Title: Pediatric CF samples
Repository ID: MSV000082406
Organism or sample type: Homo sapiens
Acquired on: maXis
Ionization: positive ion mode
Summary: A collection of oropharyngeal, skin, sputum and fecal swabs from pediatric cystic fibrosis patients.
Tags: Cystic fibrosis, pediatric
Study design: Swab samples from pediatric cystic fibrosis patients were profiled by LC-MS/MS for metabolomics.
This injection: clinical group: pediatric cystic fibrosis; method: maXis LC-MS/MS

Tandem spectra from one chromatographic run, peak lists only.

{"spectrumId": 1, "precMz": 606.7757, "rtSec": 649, "peaks": [[117.0918, 47], [157.1201, 47], [175.1324, 85], [186.1281, 23], [233.1743, 50], [291.2155, 38], [313.1971, 29], [331.2067, 41], [351.2232, 24], [389.2534, 74], [409.2693, 24], [429.2728, 23], [438.2868, 40], [447.2908, 69], [448.2926, 34], [467.3100, 25], [503.3167, 22], [505.3349, 100], [506.3481, 25], [563.3779, 69], [564.3815, 34], [603.4508, 51]]}

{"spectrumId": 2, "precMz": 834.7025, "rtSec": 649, "peaks": [[89.0580, 3], [175.1317, 6], [183.2088, 3], [309.2776, 100], [310.2813, 27], [311.2986, 4], [337.1039, 3], [365.1286, 3], [549.4262, 3], [635.5779, 3], [764.5640, 34], [765.5643, 18], [766.5664, 5], [831.6221, 4], [832.6087, 4], [832.6732, 4], [834.6953, 18]]}

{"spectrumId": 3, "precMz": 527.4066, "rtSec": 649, "peaks": [[95.0881, 6], [109.0678, 5], [139.1116, 5], [153.1318, 7], [179.1042, 5], [210.0893, 6], [217.1253, 4], [232.2035, 5], [241.1148, 10], [243.1342, 100], [244.1401, 15], [252.8665, 6], [273.1521, 4], [391.3813, 4], [394.3402, 4], [415.2776, 5], [453.3217, 6], [457.4250, 4], [525.2823, 7], [525.3540, 15], [525.4172, 11], [527.4073, 92]]}

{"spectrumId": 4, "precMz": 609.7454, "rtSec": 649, "peaks": [[99.0434, 10], [115.0745, 13], [117.0900, 22], [157.1238, 10], [175.1313, 27], [215.1647, 12], [233.1722, 19], [313.1967, 15], [337.1115, 13], [371.2440, 10], [389.2522, 40], [409.2593, 15], [438.2835, 36], [447.2905, 39], [448.2925, 19], [503.3156, 21], [505.3386, 19], [506.3441, 16], [563.3726, 18], [564.3751, 13], [607.4604, 42], [609.7462, 100]]}

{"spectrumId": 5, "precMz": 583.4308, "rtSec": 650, "peaks": [[82.9457, 6], [93.0673, 4], [107.0864, 6], [121.0647, 4], [123.1222, 5], [127.1113, 5], [172.0916, 5], [201.1640, 6], [262.2471, 6], [267.1545, 5], [282.2747, 6], [283.2585, 5], [299.1603, 100], [299.3031, 7], [300.1624, 10], [301.1769, 16], [302.1852, 5], [303.1902, 9], [304.2028, 4], [327.2085, 5], [581.4320, 71], [583.4283, 87]]}

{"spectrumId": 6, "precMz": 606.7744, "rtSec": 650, "peaks": [[117.0925, 57], [157.1217, 27], [175.1327, 49], [186.1257, 34], [233.1751, 73], [234.1771, 20], [291.2245, 27], [313.1954, 27], [319.1844, 30], [331.2076, 29], [380.2430, 24], [389.2487, 100], [390.2483, 32], [429.2828, 20], [445.2727, 21], [447.2950, 86], [467.3072, 31], [505.3286, 87], [506.3292, 20], [563.3760, 77], [603.4565, 26], [604.4582, 27]]}

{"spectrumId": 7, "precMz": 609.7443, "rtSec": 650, "peaks": [[115.0744, 17], [117.0933, 13], [175.1331, 19], [186.1252, 14], [233.1708, 30], [255.1529, 9], [267.1516, 8], [329.2109, 8], [331.2100, 12], [351.2278, 9], [371.2405, 8], [380.2433, 15], [389.2416, 34], [447.2941, 31], [468.3146, 8], [503.3133, 12], [505.3325, 44], [563.3732, 28], [564.3812, 13], [607.4594, 17], [607.5224, 18], [609.7453, 100]]}

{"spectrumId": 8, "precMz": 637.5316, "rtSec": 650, "peaks": [[109.0653, 3], [123.0420, 3], [161.0970, 3], [199.1665, 4], [205.1565, 4], [210.1232, 4], [223.1949, 4], [227.1984, 6], [249.1465, 4], [257.1758, 3], [283.2601, 3], [295.2097, 4], [325.1915, 14], [327.2222, 3], [337.0992, 6], [365.1482, 6], [383.2309, 5], [385.2371, 5], [461.3982, 4], [634.5119, 8], [635.5148, 17], [637.5374, 100]]}

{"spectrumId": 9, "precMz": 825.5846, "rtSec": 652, "peaks": [[89.0633, 6], [133.0825, 7], [145.1029, 5], [147.1177, 5], [151.1139, 6], [191.0859, 4], [233.1759, 5], [246.2246, 5], [292.2463, 4], [297.2426, 5], [337.1008, 5], [513.3383, 5], [653.4669, 5], [655.4983, 4], [821.6160, 6], [822.0127, 5], [822.2354, 11], [822.5457, 5], [822.6749, 6], [823.5510, 8], [823.6776, 12], [825.5894, 100]]}

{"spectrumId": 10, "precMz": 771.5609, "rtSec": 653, "peaks": [[135.0840, 4], [159.1111, 5], [160.1002, 4], [201.1646, 5], [203.1788, 4], [226.9499, 6], [227.2393, 4], [233.1488, 3], [274.1153, 3], [395.3578, 5], [403.2408, 3], [471.3357, 3], [630.4559, 3], [767.5979, 13], [768.5962, 11], [769.6152, 100], [771.5627, 64]]}

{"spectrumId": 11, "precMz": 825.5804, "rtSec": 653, "peaks": [[177.1239, 12], [195.1277, 8], [209.1427, 13], [251.1300, 9], [283.2553, 15], [297.2805, 11], [310.2791, 9], [335.2253, 9], [337.1047, 13], [343.1911, 10], [365.1291, 17], [513.3518, 9], [527.4207, 11], [629.4545, 9], [757.5683, 9], [764.5647, 15], [765.5851, 10], [822.5648, 17], [823.2444, 14], [823.5797, 35], [823.6843, 24], [825.5905, 100]]}

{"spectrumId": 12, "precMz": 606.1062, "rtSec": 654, "peaks": [[115.0747, 15], [117.0901, 36], [175.1334, 54], [177.1152, 12], [186.1217, 17], [233.1747, 46], [255.1608, 20], [291.2069, 14], [307.1922, 14], [319.1857, 51], [365.1326, 12], [389.2504, 55], [390.2557, 12], [409.2613, 25], [447.2974, 41], [448.3001, 15], [467.3020, 16], [505.3349, 30], [506.3270, 22], [563.3751, 31], [603.4550, 100], [604.4590, 41]]}

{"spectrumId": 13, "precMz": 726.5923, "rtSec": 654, "peaks": [[81.0678, 2], [115.0741, 5], [150.1038, 2], [177.1181, 3], [186.1258, 3], [207.1411, 4], [215.1351, 3], [221.1407, 3], [227.1949, 4], [235.1683, 2], [262.2538, 6], [284.2628, 3], [285.2645, 5], [307.2517, 2], [371.2399, 3], [469.2870, 4], [689.4830, 2], [723.5030, 4], [723.5748, 22], [724.4914, 4], [724.5675, 8], [726.5951, 100]]}

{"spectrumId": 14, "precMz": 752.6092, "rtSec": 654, "peaks": [[133.0866, 7], [134.0897, 4], [207.1043, 5], [209.1113, 5], [227.2014, 11], [228.2036, 4], [249.1452, 5], [309.2761, 13], [310.2780, 6], [311.2927, 6], [312.2945, 5], [355.0710, 6], [355.2522, 6], [465.3305, 6], [545.4189, 4], [605.4357, 4], [748.5472, 6], [748.5895, 5], [749.5724, 7], [750.5145, 4], [750.5813, 5], [752.6093, 100]]}

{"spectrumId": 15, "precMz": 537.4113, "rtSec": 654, "peaks": [[93.0678, 8], [113.0601, 6], [119.0868, 9], [125.0988, 7], [128.0668, 6], [131.0831, 7], [137.0928, 7], [147.1141, 6], [149.1211, 6], [151.1118, 9], [157.0992, 11], [165.1223, 12], [181.1609, 7], [197.1539, 10], [236.1331, 9], [239.1553, 6], [252.1270, 7], [281.3001, 7], [283.1656, 14], [535.3798, 8], [535.4234, 6], [537.4149, 100]]}

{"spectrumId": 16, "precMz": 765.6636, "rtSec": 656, "peaks": [[133.0865, 5], [227.2000, 5], [283.2615, 100], [284.2642, 22], [307.2633, 11], [763.5761, 5], [765.6558, 7]]}

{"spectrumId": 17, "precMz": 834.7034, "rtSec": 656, "peaks": [[97.0688, 7], [117.0925, 11], [127.1464, 10], [195.1427, 6], [198.1706, 6], [209.1322, 6], [283.2678, 7], [294.2214, 7], [309.2776, 93], [310.2834, 34], [311.2784, 6], [337.0989, 7], [621.4144, 6], [764.5624, 100], [765.5702, 34], [766.5642, 7], [786.5509, 6], [831.6038, 12], [831.6938, 6], [832.5608, 8], [832.6443, 11], [832.6940, 7]]}

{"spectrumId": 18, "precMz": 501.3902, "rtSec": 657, "peaks": [[77.0413, 7], [105.0686, 6], [113.0936, 9], [133.1076, 8], [137.1318, 7], [145.0918, 10], [147.1173, 13], [149.1048, 11], [199.1718, 11], [205.1608, 5], [217.1183, 8], [227.2001, 14], [343.2183, 7], [351.1918, 6], [365.1172, 5], [381.1396, 6], [387.2319, 5], [498.3843, 5], [501.3885, 100]]}

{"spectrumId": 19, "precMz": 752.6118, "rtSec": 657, "peaks": [[147.1131, 4], [207.1333, 3], [216.1825, 3], [227.1988, 27], [233.0697, 3], [265.1671, 5], [283.1720, 5], [295.1529, 4], [309.2166, 3], [309.2775, 5], [310.2792, 5], [311.2887, 8], [353.2327, 4], [423.3548, 3], [465.2916, 3], [469.2958, 8], [629.4524, 3], [749.5355, 3], [749.5684, 4], [750.5220, 5], [750.6002, 6], [752.6050, 100]]}

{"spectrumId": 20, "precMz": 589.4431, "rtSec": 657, "peaks": [[105.0721, 5], [145.0950, 3], [187.1500, 3], [243.1357, 3], [283.2619, 4], [303.1869, 9], [305.1709, 100], [306.1734, 26], [319.1809, 3], [333.2001, 6], [586.4430, 3], [587.4610, 13], [587.5515, 6], [589.4447, 40]]}

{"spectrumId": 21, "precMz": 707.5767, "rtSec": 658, "peaks": [[157.1043, 3], [185.1372, 3], [227.1985, 6], [253.1630, 3], [261.1412, 3], [283.2645, 6], [309.2758, 6], [310.2782, 6], [311.2928, 24], [312.2973, 6], [365.1338, 77], [366.1394, 18], [705.4880, 3], [705.5319, 4], [707.5778, 100]]}

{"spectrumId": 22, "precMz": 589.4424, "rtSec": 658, "peaks": [[137.0961, 4], [217.1183, 7], [277.1437, 6], [305.1720, 100], [306.1747, 17], [385.3115, 3], [501.3990, 3], [586.4424, 3], [587.4192, 7], [587.5508, 9], [589.4348, 27]]}

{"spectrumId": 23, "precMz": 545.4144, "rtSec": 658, "peaks": [[119.0796, 5], [136.1001, 5], [138.0905, 5], [193.1345, 5], [199.1660, 10], [224.1682, 6], [226.9570, 5], [229.1861, 5], [233.0781, 5], [233.1138, 91], [233.2159, 5], [234.1152, 20], [235.1201, 9], [236.1313, 7], [259.1310, 8], [261.1464, 16], [263.1629, 8], [283.2580, 12], [287.2102, 5], [542.4771, 5], [543.3832, 7], [545.4189, 100]]}

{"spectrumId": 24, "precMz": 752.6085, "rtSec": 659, "peaks": [[90.9724, 3], [113.1351, 3], [119.0518, 4], [133.0847, 5], [155.0941, 4], [227.1643, 4], [227.1998, 53], [228.2009, 4], [269.1579, 3], [277.2455, 3], [305.1739, 3], [309.2799, 6], [311.2847, 3], [411.3572, 4], [471.3150, 4], [515.4459, 3], [748.5218, 3], [749.5762, 9], [749.6728, 3], [750.5264, 6], [750.6038, 5], [752.6141, 100]]}

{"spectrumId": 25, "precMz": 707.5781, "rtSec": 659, "peaks": [[133.0836, 3], [183.1163, 2], [195.1434, 3], [227.2023, 10], [228.2015, 2], [309.2774, 4], [310.2806, 7], [311.2944, 14], [312.3003, 4], [345.2244, 2], [365.1359, 61], [366.1361, 13], [367.1531, 2], [367.2216, 2], [427.2881, 2], [704.5192, 2], [705.5209, 7], [707.5789, 100]]}

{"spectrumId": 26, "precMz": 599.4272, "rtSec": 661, "peaks": [[135.1154, 7], [137.1080, 5], [151.1133, 21], [159.0768, 11], [191.1854, 6], [225.1616, 8], [233.1467, 5], [243.1697, 5], [261.1854, 7], [289.1855, 5], [313.1441, 6], [317.1726, 14], [318.1742, 5], [319.1905, 100], [411.3594, 16], [412.3662, 7], [443.3488, 85], [444.3500, 29], [445.3510, 5], [485.3623, 14], [487.3557, 7], [599.4289, 17]]}

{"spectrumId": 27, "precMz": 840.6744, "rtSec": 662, "peaks": [[117.0894, 10], [133.0865, 10], [158.9604, 6], [183.2103, 4], [227.1999, 100], [228.2069, 16], [233.1802, 5], [283.2611, 19], [309.2758, 5], [365.1352, 8], [438.2957, 7], [525.3477, 5], [525.3705, 5], [662.5177, 4], [664.6205, 4], [816.5562, 4], [837.5684, 5], [837.6204, 8], [837.6732, 5], [838.6361, 6], [838.6989, 4], [840.6806, 41]]}

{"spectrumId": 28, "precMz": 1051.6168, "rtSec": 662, "peaks": [[135.0891, 4], [161.0551, 5], [230.1437, 3], [337.2061, 4], [426.3862, 4], [453.0379, 7], [527.0938, 4], [566.1639, 7], [569.2110, 4], [639.2180, 7], [640.2471, 6], [669.5414, 5], [713.5611, 4], [717.4689, 4], [771.3813, 5], [825.3665, 4], [881.5052, 5], [949.4582, 4], [1049.5868, 18], [1049.7448, 7], [1050.0818, 6], [1051.6211, 100]]}

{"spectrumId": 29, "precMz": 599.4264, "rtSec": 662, "peaks": [[123.0779, 7], [151.1107, 27], [152.1110, 5], [159.0750, 15], [167.1043, 5], [171.1197, 6], [191.1110, 5], [261.1874, 7], [299.1553, 5], [315.1584, 8], [317.1686, 15], [319.1868, 92], [341.1991, 9], [343.2223, 6], [365.1310, 8], [411.3617, 13], [443.3480, 100], [444.3526, 22], [445.3478, 5], [485.3530, 19], [486.3641, 12], [599.4280, 13]]}

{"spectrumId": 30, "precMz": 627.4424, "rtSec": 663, "peaks": [[117.0912, 66], [157.1204, 64], [175.1314, 89], [233.0774, 58], [233.1732, 66], [244.1650, 42], [261.1829, 57], [279.1990, 49], [283.2594, 35], [389.2539, 37], [409.2648, 46], [445.2649, 36], [447.2923, 70], [503.3123, 58], [505.3354, 65], [554.8655, 35], [563.3669, 81], [590.4936, 40], [621.4009, 62], [624.4582, 45], [624.5176, 51], [625.4798, 100]]}
